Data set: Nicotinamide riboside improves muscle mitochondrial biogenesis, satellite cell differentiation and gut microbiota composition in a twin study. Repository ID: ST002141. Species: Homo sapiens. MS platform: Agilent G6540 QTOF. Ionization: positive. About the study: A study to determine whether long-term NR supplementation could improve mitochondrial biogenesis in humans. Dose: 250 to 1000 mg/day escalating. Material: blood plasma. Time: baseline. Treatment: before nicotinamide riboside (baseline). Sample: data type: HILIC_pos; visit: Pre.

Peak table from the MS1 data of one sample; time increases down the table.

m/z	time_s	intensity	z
1587.034	83	7.3e2	1
1085.658	83	6.9e2	-
336.311	83	6.0e2	-
523.081	83	5.1e2	-
177.985	83	4.3e2	-
341.302	83	3.9e2	-
396.162	84	1.1e3	-
330.228	84	9.1e2	-
151.061	84	8.4e2	-
610.371	84	8.2e2	-
621.273	84	7.1e2	-
219.012	84	6.6e2	-
1096.620	84	5.3e2	1
169.096	84	5.3e2	-
217.014	84	1.5e3	-
171.149	84	7.9e2	-
548.311	84	6.1e2	-
213.195	84	5.8e2	-
1051.682	84	5.5e2	-
123.097	84	4.5e2	-
422.349	84	4.0e2	-
682.328	85	1.9e3	1
987.641	85	1.8e3	-
619.257	85	8.6e2	-
584.262	85	4.8e2	-
410.347	85	4.3e2	-
1559.001	86	1.4e3	1
578.394	86	1.1e3	-
271.166	86	7.5e2	-
1068.584	86	6.1e2	-
337.272	86	5.6e2	-
583.257	86	5.6e2	-
142.087	86	1.8e3	-
963.639	86	1.4e3	-
185.076	86	1.1e3	-
497.245	86	1.1e3	-
1043.130	86	1.0e3	-
104.107	86	9.2e2	-
1053.627	86	5.9e2	-
257.113	86	5.6e2	-
1532.986	87	8.5e2	1
283.238	87	5.9e2	-
671.321	87	5.8e2	-
1253.902	87	5.8e2	-
782.462	87	4.7e2	-
1278.798	87	4.6e2	-
1277.898	87	4.2e2	1
313.274	87	1.6e3	-
1031.634	87	1.2e3	-
1018.130	88	1.9e3	1
1508.987	88	1.5e3	1
1029.628	88	1.5e3	2
1525.959	88	4.5e2	-
1044.585	89	1.7e3	1
1484.986	89	7.6e2	-
770.468	89	7.5e2	2
163.123	89	6.7e2	-
1035.639	89	6.0e2	1
251.188	89	5.6e2	-
162.127	89	4.6e2	-
523.805	89	4.5e2	-
318.229	89	4.1e2	-
385.773	89	4.0e2	-
1254.907	89	3.9e2	-
1011.642	89	1.4e3	1
595.256	89	1.4e3	-
506.320	89	6.8e2	-
574.320	89	5.9e2	-
834.599	89	4.6e2	-
987.642	90	2.1e3	1
1001.665	90	1.5e3	1
506.360	90	1.3e3	-
532.281	90	1.1e3	-
208.133	90	7.5e2	-
540.307	90	4.8e2	-
476.317	90	4.8e2	-
975.654	90	1.5e3	1
585.228	90	9.5e2	-
596.260	90	9.2e2	-
999.657	90	6.6e2	-
337.143	90	5.3e2	-
330.228	90	5.2e2	-
462.319	90	4.3e2	-
155.117	90	3.8e2	-
504.308	91	1.2e3	-
480.310	91	1.1e3	-
640.317	91	9.7e2	-
312.160	91	7.3e2	-
168.124	91	5.6e2	-
229.200	91	5.1e2	-
193.142	91	4.5e2	-
208.169	91	4.0e2	-
492.309	92	1.8e3	-
312.325	92	1.1e3	-
268.152	92	8.8e2	-
226.181	92	8.1e2	-
533.283	92	4.5e2	-
214.181	92	3.8e2	-
159.028	92	1.4e3	-
181.083	92	1.2e3	-
